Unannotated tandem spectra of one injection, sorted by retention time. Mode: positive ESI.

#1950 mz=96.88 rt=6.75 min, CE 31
mz <- c(79.02)
intensity <- c(100)

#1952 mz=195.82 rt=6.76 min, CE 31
mz <- c(163.91, 178.08)
intensity <- c(100, 4)

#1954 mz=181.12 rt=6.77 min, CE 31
mz <- c(133.17, 134.17, 135.10, 148.99, 152.09, 162.03, 163.08)
intensity <- c(52, 90, 22, 100, 10, 8, 18)

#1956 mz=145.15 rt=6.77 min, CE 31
mz <- c(85.12, 99.14, 127.05)
intensity <- c(37, 25, 100)

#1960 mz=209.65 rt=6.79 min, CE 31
mz <- c(139.21, 163.04, 164.03, 167.09, 177.09, 178.01, 181.09, 182.07, 191.13, 192.07)
intensity <- c(13, 38, 8, 15, 7, 100, 4, 6, 9, 10)

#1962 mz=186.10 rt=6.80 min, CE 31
mz <- c(110.09, 123.21, 139.26, 142.85, 151.16, 157.29, 167.05, 168.08, 169.00, 170.07)
intensity <- c(60, 19, 17, 19, 14, 18, 86, 43, 92, 100)

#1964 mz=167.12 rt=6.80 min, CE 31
mz <- c(120.10, 121.08, 123.13, 125.12, 135.04, 138.08, 139.09, 148.31, 149.15, 150.11)
intensity <- c(68, 81, 17, 15, 51, 23, 44, 25, 100, 14)

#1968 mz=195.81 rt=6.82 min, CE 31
mz <- c(163.15, 164.03, 177.16, 178.09)
intensity <- c(11, 100, 6, 8)

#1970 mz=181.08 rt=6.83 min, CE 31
mz <- c(132.33, 133.15, 134.13, 135.10, 148.98, 152.07, 153.15, 162.12, 163.06, 164.08)
intensity <- c(4, 58, 100, 25, 51, 12, 4, 14, 25, 5)

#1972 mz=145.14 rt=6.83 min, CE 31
mz <- c(85.13, 99.11, 127.04)
intensity <- c(40, 23, 100)

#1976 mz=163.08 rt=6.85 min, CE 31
mz <- c(89.17, 107.07, 117.09, 117.99, 119.10, 131.07, 131.95, 133.95, 145.06, 146.00)
intensity <- c(28, 100, 18, 13, 9, 11, 62, 38, 25, 8)

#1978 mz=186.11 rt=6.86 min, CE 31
mz <- c(110.10, 123.23, 139.08, 140.11, 143.04, 157.04, 167.13, 168.26, 169.08, 170.02)
intensity <- c(63, 16, 17, 16, 21, 24, 75, 56, 84, 100)

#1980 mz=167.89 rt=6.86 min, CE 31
mz <- c(121.01, 122.10, 123.09, 125.12, 135.02, 139.28, 140.12, 149.06, 150.02, 151.13)
intensity <- c(48, 14, 14, 10, 20, 26, 24, 61, 100, 18)

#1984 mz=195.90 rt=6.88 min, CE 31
mz <- c(149.10, 151.00, 154.15, 163.14, 164.05, 177.05, 178.07, 179.11)
intensity <- c(4, 6, 5, 13, 100, 11, 15, 5)

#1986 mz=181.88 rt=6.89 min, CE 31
mz <- c(133.18, 134.16, 135.14, 136.16, 149.08, 154.08, 163.20, 164.08)
intensity <- c(49, 100, 45, 5, 17, 12, 13, 15)

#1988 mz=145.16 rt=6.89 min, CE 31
mz <- c(85.11, 99.10, 127.04)
intensity <- c(48, 24, 100)

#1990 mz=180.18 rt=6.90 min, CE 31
mz <- c(132.12, 133.15, 134.16, 135.11, 150.93, 152.16, 153.12, 161.17, 162.04, 163.06)
intensity <- c(5, 70, 83, 17, 31, 29, 5, 11, 41, 100)

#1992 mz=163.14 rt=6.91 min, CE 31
mz <- c(89.14, 107.07, 117.09, 118.02, 119.08, 131.00, 131.96, 133.93, 145.08, 145.99)
intensity <- c(26, 100, 18, 15, 13, 8, 59, 39, 27, 13)

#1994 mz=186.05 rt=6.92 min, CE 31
mz <- c(110.19, 120.11, 123.22, 139.17, 143.12, 151.23, 167.12, 168.29, 169.10, 170.08)
intensity <- c(53, 12, 16, 12, 14, 11, 65, 47, 62, 100)

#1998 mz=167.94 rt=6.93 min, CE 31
mz <- c(107.18, 121.11, 122.15, 125.16, 126.10, 139.11, 140.07, 149.16, 150.00, 151.15)
intensity <- c(7, 46, 21, 9, 8, 21, 21, 49, 100, 16)

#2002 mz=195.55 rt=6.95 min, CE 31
mz <- c(149.07, 151.03, 151.98, 154.16, 162.92, 163.96, 168.15, 177.03, 178.09, 179.10)
intensity <- c(48, 37, 34, 37, 96, 100, 32, 79, 93, 25)

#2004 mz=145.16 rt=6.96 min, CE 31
mz <- c(85.12, 99.10, 127.04)
intensity <- c(42, 25, 100)

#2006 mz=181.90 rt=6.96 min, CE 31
mz <- c(133.15, 134.14, 135.15, 136.13, 148.97, 154.09, 163.27, 164.01)
intensity <- c(47, 100, 38, 6, 5, 9, 16, 20)

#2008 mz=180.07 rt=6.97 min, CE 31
mz <- c(132.30, 133.11, 134.14, 135.10, 146.86, 150.93, 152.08, 161.01, 162.03, 163.14)
intensity <- c(7, 66, 60, 15, 8, 49, 31, 17, 58, 100)

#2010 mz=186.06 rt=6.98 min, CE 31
mz <- c(110.13, 120.05, 123.20, 139.12, 142.90, 157.04, 167.09, 168.24, 169.07, 170.03)
intensity <- c(47, 13, 17, 15, 22, 14, 71, 53, 62, 100)

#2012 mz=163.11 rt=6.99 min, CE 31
mz <- c(89.14, 107.09, 117.09, 119.04, 132.03, 134.01, 135.04, 144.12, 145.07, 146.05)
intensity <- c(24, 100, 22, 12, 23, 15, 8, 7, 28, 18)

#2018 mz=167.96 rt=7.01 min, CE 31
mz <- c(105.10, 121.08, 122.11, 123.21, 125.10, 139.10, 140.18, 149.07, 150.04, 151.14)
intensity <- c(10, 53, 19, 11, 13, 33, 34, 56, 100, 31)

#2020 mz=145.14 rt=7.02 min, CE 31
mz <- c(85.12, 99.09, 127.02)
intensity <- c(50, 27, 100)

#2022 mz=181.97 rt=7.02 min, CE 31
mz <- c(133.15, 134.16, 135.12, 136.23, 154.11, 163.10, 163.98)
intensity <- c(47, 100, 45, 5, 10, 10, 30)

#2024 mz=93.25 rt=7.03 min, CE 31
mz <- c(57.15, 75.12)
intensity <- c(14, 100)

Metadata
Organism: Rattus norvegicus
MS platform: Thermo Q Exactive Orbitrap
Study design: Study of cerebral metabolite pools in rat brain after acute cocaine injection and after withdrawal following repeated cocaine, compared with controls.
Method: positive mode, reversed phase C18-PFP
Material: brain tissue
Sample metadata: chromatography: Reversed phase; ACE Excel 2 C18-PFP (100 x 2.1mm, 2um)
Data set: Cocaine administration and withdrawal
